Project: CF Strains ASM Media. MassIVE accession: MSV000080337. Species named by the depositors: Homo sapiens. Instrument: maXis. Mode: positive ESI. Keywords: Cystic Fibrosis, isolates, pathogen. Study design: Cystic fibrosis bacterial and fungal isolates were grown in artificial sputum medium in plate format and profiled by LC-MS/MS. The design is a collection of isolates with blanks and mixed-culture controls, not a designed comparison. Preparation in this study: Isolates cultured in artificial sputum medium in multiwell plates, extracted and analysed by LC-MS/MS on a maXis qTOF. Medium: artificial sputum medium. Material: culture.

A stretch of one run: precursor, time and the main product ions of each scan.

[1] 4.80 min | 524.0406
112.959=11
125.910=15
149.194=11
173.021=12
205.076=27
214.084=11
233.071=11
239.129=11
261.061=24
263.080=13
265.058=13
293.094=22
293.130=12
300.221=12
301.061=37
301.159=10
302.060=11
312.063=12
319.068=21
323.130=11
329.050=22
346.059=13
361.083=61
376.846=10
389.079=100
390.077=27
408.092=17
507.355=13

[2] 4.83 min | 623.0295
125.997=42
159.002=32
245.952=39
261.111=42
269.035=36
289.945=43
299.949=34
307.951=32
311.962=32
321.246=31
329.956=46
331.946=32
336.993=32
344.855=41
377.881=31
379.947=33
385.980=34
393.967=44
401.154=31
428.857=45
457.983=41
475.985=36
477.988=43
485.421=31
540.010=100
541.006=38
542.024=39
623.033=40

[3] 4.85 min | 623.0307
116.923=25
151.006=19
188.009=22
225.067=19
243.945=19
248.913=20
271.940=19
273.164=19
285.953=18
287.953=21
351.949=18
358.927=20
370.965=24
393.971=21
394.968=20
402.306=18
413.979=17
416.958=18
435.046=19
435.984=20
471.166=21
477.982=25
478.048=20
540.010=75
558.028=31
558.719=19
601.939=18
623.027=100

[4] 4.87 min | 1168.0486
176.065=10
206.220=13
231.101=15
247.049=100
248.052=39
249.045=11
253.105=13
397.310=10
409.189=10
435.162=11
579.977=17
652.915=15
673.138=13
691.780=14
832.157=11
842.591=16
873.122=13
879.542=12
893.296=14
900.583=10
932.902=12
943.985=19
944.990=13
968.335=10
1072.688=10
1129.436=12
1134.184=12
1145.923=14

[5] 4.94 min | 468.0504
107.061=5
123.008=4
131.002=6
135.979=5
150.013=5
179.117=5
192.059=5
194.088=5
197.066=5
211.088=49
212.089=11
222.969=5
223.087=100
224.088=15
225.088=5
237.151=4
245.024=4
247.045=4
267.920=6
290.983=6
291.075=4
317.856=5
318.856=4
325.217=4
331.072=4
338.225=5
371.212=5
453.019=6

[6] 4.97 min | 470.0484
115.035=12
122.022=12
143.095=16
154.082=11
157.082=13
184.172=16
188.953=11
200.835=17
206.969=15
211.089=31
212.088=22
213.064=13
223.088=100
223.133=27
224.093=21
224.936=11
240.015=14
245.037=11
246.991=12
247.041=12
247.066=12
265.096=11
266.098=13
277.062=14
280.097=13
342.011=11
377.101=12
386.934=14

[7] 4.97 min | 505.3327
112.995=11
131.004=12
145.018=12
149.022=9
159.072=13
164.931=9
184.992=8
207.061=7
225.109=9
233.938=7
251.161=8
258.993=7
260.906=8
261.176=8
278.135=10
279.011=9
293.219=10
310.083=7
328.076=13
339.047=9
341.232=8
359.839=10
364.834=11
401.967=9
443.010=7
480.894=9
485.285=10
505.334=100

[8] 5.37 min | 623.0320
101.991=17
212.145=16
247.933=16
248.889=17
269.980=17
292.009=20
294.900=16
329.385=19
329.956=17
332.930=17
351.961=16
352.005=19
393.969=23
396.942=27
415.032=18
432.046=16
453.257=16
477.989=38
493.999=17
518.118=20
540.007=100
541.008=19
558.015=33
559.025=16
602.032=24
620.159=16
621.491=17
623.032=80

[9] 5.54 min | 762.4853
120.990=10
136.826=7
194.896=7
194.990=8
196.927=6
218.918=6
228.858=7
232.984=6
243.157=8
244.170=38
244.205=8
245.089=6
245.170=22
249.912=7
260.167=100
260.325=8
261.167=18
262.176=8
262.942=7
309.005=7
353.054=7
354.879=5
435.191=7
497.012=6
503.336=8
517.041=7
526.764=6
670.011=7

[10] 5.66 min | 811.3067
185.123=3
264.873=3
298.189=4
302.039=4
325.697=4
337.209=4
365.012=3
396.328=5
407.771=3
409.162=12
410.160=3
421.835=3
425.135=100
426.139=12
427.134=13
428.829=3
431.827=3
480.105=3
550.489=4
584.736=4
592.220=3
596.994=3
617.148=3
625.039=3
695.120=3
708.993=3
730.866=4
737.021=3

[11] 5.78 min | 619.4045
105.994=22
120.966=19
125.991=18
144.958=15
193.046=18
198.865=16
248.970=17
267.933=17
288.949=22
307.153=21
357.081=17
363.305=20
393.971=15
414.947=18
455.996=18
456.980=18
468.994=16
475.991=17
478.034=17
480.114=18
540.007=100
540.110=18
541.015=20
557.324=20
558.017=30
573.223=17
613.174=20
619.413=40

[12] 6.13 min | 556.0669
149.024=5
191.080=16
231.031=19
232.032=5
270.183=9
286.175=16
301.061=6
318.067=8
319.070=7
320.074=7
321.086=5
329.056=7
333.083=5
346.059=10
347.058=7
357.046=7
361.084=24
362.089=21
363.096=7
380.102=6
389.081=6
407.076=5
421.104=100
422.105=18
437.193=16
483.019=6
497.053=8
499.057=7
